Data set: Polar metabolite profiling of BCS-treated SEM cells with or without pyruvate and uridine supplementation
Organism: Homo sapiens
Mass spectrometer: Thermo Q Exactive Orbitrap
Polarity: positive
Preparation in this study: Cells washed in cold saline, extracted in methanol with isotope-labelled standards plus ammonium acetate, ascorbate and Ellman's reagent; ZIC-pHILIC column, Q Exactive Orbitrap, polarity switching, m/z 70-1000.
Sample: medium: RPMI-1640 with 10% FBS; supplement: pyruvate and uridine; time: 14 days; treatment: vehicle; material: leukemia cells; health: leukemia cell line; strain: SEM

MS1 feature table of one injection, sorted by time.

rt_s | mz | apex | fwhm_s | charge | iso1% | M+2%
307 | 396.977 | 2.1e5 | 59 | - | - | -
307 | 315.121 | 1.2e5 | 13 | - | - | -
307 | 169.084 | 1.1e5 | 18 | - | - | -
307 | 562.054 | 9.5e4 | 22 | - | - | -
307 | 103.054 | 8.1e4 | 20 | - | - | -
307 | 176.103 | 8.0e4 | 18 | - | - | -
307 | 152.107 | 6.8e4 | 19 | - | - | -
307 | 760.951 | 6.4e4 | 57 | - | - | -
307 | 176.175 | 4.4e4 | 16 | - | - | -
308 | 111.081 | 4.1e5 | 23 | - | - | -
308 | 202.070 | 2.2e5 | 18 | - | - | -
308 | 572.081 | 2.1e5 | 18 | - | - | -
308 | 176.106 | 1.5e5 | 9 | - | - | -
308 | 132.065 | 1.2e5 | 18 | - | - | -
308 | 398.008 | 5.9e4 | 76 | - | - | -
308 | 98.077 | 5.8e4 | 25 | - | - | -
308 | 186.148 | 5.8e4 | 13 | - | - | -
308 | 252.996 | 4.0e4 | 10 | - | - | -
310 | 89.996 | 4.0e5 | 22 | - | - | -
310 | 155.056 | 2.4e5 | 19 | - | - | -
310 | 140.079 | 2.1e5 | 20 | - | - | -
310 | 124.085 | 1.7e5 | 15 | - | - | -
310 | 217.139 | 1.1e5 | 15 | - | - | -
310 | 174.106 | 8.5e4 | 19 | - | - | -
310 | 168.093 | 5.2e4 | 19 | - | - | -
310 | 190.086 | 4.3e4 | 10 | - | - | -
311 | 185.091 | 2.9e5 | 20 | - | - | -
311 | 90.108 | 1.2e5 | 28 | - | - | -
311 | 150.000 | 8.9e4 | 22 | - | - | -
311 | 320.044 | 5.5e4 | 15 | - | - | -
311 | 338.017 | 5.5e4 | 26 | - | - | -
311 | 127.061 | 5.0e4 | 13 | - | - | -
311 | 545.035 | 4.6e4 | 32 | - | - | -
311 | 762.588 | 3.9e4 | 26 | - | - | -
313 | 151.060 | 4.7e4 | 9 | - | - | -
314 | 199.116 | 1.1e5 | 22 | - | - | -
314 | 354.011 | 5.1e4 | 50 | - | - | -
314 | 177.054 | 4.6e4 | 28 | - | - | -
316 | 140.107 | 6.2e5 | 6 | 1 | 14 | -
316 | 118.086 | 5.3e5 | 6 | - | - | -
316 | 89.996 | 4.3e5 | 10 | - | - | -
316 | 413.778 | 1.4e5 | 37 | - | - | -
316 | 200.175 | 8.2e4 | 15 | - | - | -
316 | 778.962 | 6.1e4 | 15 | - | - | -
316 | 392.982 | 6.0e4 | 35 | - | - | -
316 | 344.225 | 5.8e4 | 47 | - | - | -
316 | 381.965 | 5.4e4 | 10 | - | - | -
316 | 207.158 | 4.7e4 | 20 | - | - | -
316 | 684.194 | 4.5e4 | 16 | - | - | -
316 | 382.014 | 4.1e4 | 10 | - | - | -
317 | 413.958 | 2.5e5 | 28 | - | - | -
317 | 417.995 | 2.4e5 | 57 | - | - | -
317 | 103.500 | 2.0e5 | 61 | - | - | -
317 | 89.995 | 1.5e5 | 32 | - | - | -
317 | 406.012 | 4.8e4 | 9 | - | - | -
319 | 382.999 | 1.9e5 | 64 | - | - | -
319 | 611.178 | 5.5e4 | 12 | - | - | -
319 | 253.154 | 4.1e4 | 15 | - | - | -
319 | 648.457 | 4.1e4 | 12 | - | - | -
319 | 277.200 | 4.0e4 | 20 | - | - | -
321 | 123.080 | 1.3e5 | 18 | - | - | -
323 | 173.092 | 3.4e5 | 18 | - | - | -
323 | 103.500 | 2.0e5 | 7 | - | - | -
323 | 414.977 | 1.6e5 | 54 | - | - | -
323 | 414.232 | 1.2e5 | 25 | - | - | -
323 | 362.971 | 7.2e4 | 26 | - | - | -
323 | 165.090 | 4.2e4 | 25 | - | - | -
324 | 414.040 | 4.2e5 | 42 | - | - | -
324 | 380.961 | 1.7e5 | 48 | - | - | -
324 | 279.092 | 5.5e4 | 130 | - | - | -
326 | 413.775 | 1.2e5 | 25 | - | - | -
326 | 111.055 | 1.1e5 | 20 | - | - | -
326 | 320.044 | 6.3e4 | 23 | - | - | -
326 | 384.292 | 4.1e4 | 19 | - | - | -
327 | 379.969 | 3.6e5 | 59 | - | - | -
327 | 414.048 | 2.2e5 | 57 | - | - | -
327 | 103.750 | 5.4e4 | 57 | - | - | -
327 | 358.366 | 4.4e4 | 10 | - | - | -
329 | 380.983 | 6.8e4 | 42 | - | - | -
330 | 413.900 | 5.5e4 | 10 | - | - | -
330 | 395.991 | 5.2e4 | 34 | - | - | -
330 | 151.111 | 4.0e4 | 20 | - | - | -
332 | 414.225 | 1.8e5 | 22 | - | - | -
332 | 140.016 | 9.4e4 | 51 | - | - | -
332 | 332.147 | 6.1e4 | 40 | - | - | -
332 | 406.013 | 5.9e4 | 25 | - | - | -
332 | 230.174 | 4.0e4 | 10 | - | - | -
333 | 144.101 | 8.6e4 | 31 | - | - | -
333 | 459.973 | 6.3e4 | 35 | - | - | -
335 | 90.218 | 5.7e4 | 39 | - | - | -
335 | 395.967 | 4.5e4 | 10 | - | - | -
335 | 235.168 | 4.1e4 | 37 | - | - | -
336 | 89.996 | 5.0e5 | 19 | - | - | -
336 | 103.500 | 2.1e5 | 16 | - | - | -
336 | 128.045 | 1.8e5 | 28 | - | - | -
336 | 90.108 | 1.5e5 | 29 | - | - | -
336 | 350.984 | 1.4e5 | 37 | - | - | -
336 | 182.190 | 9.8e4 | 12 | - | - | -
336 | 492.983 | 6.9e4 | 35 | - | - | -
336 | 792.943 | 6.3e4 | 22 | - | - | -
